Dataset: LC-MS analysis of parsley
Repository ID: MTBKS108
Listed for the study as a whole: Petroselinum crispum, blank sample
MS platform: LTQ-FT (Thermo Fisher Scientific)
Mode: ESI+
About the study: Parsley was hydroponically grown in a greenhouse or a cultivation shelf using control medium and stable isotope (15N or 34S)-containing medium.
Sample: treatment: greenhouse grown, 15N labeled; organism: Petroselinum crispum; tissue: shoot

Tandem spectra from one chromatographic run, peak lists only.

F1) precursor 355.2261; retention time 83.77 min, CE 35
149.0865:984
191.1523:174
205.1436:103
231.2094:102
257.1591:572
267.0088:64
313.2901:127
314.1221:123
326.3686:360
337.2925:999

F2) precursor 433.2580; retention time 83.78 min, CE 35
146.9752:67
155.0457:61
164.9132:44
215.1694:252
233.0867:267
251.1139:999
269.0788:371
271.0422:145
415.2193:284

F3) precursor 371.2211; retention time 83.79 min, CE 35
132.9857:177
150.9862:123
165.0055:553
177.0884:150
205.0988:151
221.0994:151
231.0475:236
297.2355:345
353.2702:999
354.9046:123

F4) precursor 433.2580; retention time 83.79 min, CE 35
167.2006:102
216.1489:244
233.1531:209
234.1880:337
251.0804:516
252.1752:999
268.9960:511
270.0220:360
272.0922:117
416.1559:725

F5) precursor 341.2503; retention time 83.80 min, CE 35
323.2011:999

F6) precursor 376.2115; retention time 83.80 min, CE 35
133.0576:471
246.9784:223
306.1721:155
313.3665:117
314.3011:137
326.6659:128
341.1552:194
356.9170:163
358.2192:999
367.3582:146

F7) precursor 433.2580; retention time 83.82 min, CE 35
146.9927:67
215.1645:184
233.2177:274
251.1954:999
268.9587:338
271.0644:84
414.4575:59
415.1651:220

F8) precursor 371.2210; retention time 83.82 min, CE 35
165.0605:495
205.1628:204
221.2425:222
231.1527:146
283.0903:110
297.1027:369
311.3646:115
335.2243:124
343.1402:140
353.3457:999

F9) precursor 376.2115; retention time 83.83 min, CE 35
191.1683:157
240.2085:122
247.0474:183
301.1779:170
313.2028:247
314.3266:244
317.0565:112
340.2625:120
341.2025:172
358.2969:999

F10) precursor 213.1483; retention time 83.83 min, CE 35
181.0391:999

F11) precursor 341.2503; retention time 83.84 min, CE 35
121.0245:43
247.2848:53
313.3035:41
323.2661:999

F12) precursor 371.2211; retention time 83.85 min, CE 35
133.0108:225
150.9906:172
165.1073:333
176.9925:233
203.0707:124
221.1164:153
230.9463:179
297.2710:225
310.3364:148
353.2929:999

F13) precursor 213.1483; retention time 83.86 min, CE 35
181.0413:999

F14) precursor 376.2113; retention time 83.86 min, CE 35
132.9922:505
149.0927:106
191.1440:138
242.1817:196
247.2249:115
313.2656:508
341.1161:150
345.1406:99
358.1285:999
358.9288:498

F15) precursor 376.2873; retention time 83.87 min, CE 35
133.0602:999
141.0242:171
238.1005:162
294.9501:227
313.6633:246
330.4059:191
341.2890:389
342.3437:165
358.2220:932
359.3377:418

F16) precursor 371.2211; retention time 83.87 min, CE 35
203.2168:497
229.2311:259
271.1273:437
289.0728:212
312.3151:299
330.4092:230
336.2731:311
339.2449:202
353.7466:999
356.1455:296

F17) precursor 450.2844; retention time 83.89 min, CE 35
251.0791:42
269.0279:99
432.8068:999

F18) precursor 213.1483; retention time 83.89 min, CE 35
181.0270:999

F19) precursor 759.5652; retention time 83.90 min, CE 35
487.1628:345
503.5102:299
551.0803:264
597.5622:365
697.7014:674
715.3420:290
723.3942:256
729.2805:213
741.4877:999
742.4210:328

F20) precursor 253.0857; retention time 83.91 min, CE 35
128.9773:135
150.9235:999
167.1239:84
195.1799:85
197.0324:146
211.1193:86
225.2568:273
235.1273:269
237.0843:81
238.0347:231

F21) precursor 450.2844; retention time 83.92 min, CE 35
269.1379:98
432.1267:111
432.9447:999

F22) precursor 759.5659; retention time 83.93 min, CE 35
393.4053:205
449.4868:170
469.1129:160
494.9722:162
502.9265:220
561.3006:186
597.5499:389
692.0194:274
713.2449:161
741.3751:999

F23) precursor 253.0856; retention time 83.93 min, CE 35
102.9498:56
128.9701:119
150.9810:999
167.0894:59
183.1750:68
197.1898:86
207.0991:66
225.2038:261
234.8969:320
238.0998:259

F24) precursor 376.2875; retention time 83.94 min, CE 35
133.0020:396
181.1294:215
209.0180:162
295.2768:160
308.4901:178
313.0039:278
341.0512:514
345.0370:129
357.6379:243
358.5865:999

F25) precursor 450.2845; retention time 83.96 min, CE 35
251.2158:84
268.9585:78
432.0097:104
432.8671:999

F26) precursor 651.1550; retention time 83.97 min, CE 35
271.0574:999
433.0686:55
509.4147:92
519.0552:616
564.9987:58

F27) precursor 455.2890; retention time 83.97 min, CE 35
291.1508:999
313.3044:154
437.0965:248

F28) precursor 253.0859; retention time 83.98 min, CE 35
128.9753:162
151.0517:999
169.0443:62
179.1438:60
193.0997:58
196.9986:128
225.1503:290
235.1409:275
238.0259:257
253.0899:848

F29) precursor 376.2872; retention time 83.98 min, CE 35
133.0498:253
171.1179:188
247.2613:185
249.0987:130
285.1153:235
287.0381:152
319.2627:154
341.1858:157
358.3716:999
367.3105:169

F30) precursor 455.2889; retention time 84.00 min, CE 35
291.2169:999
313.3747:107
437.1373:198
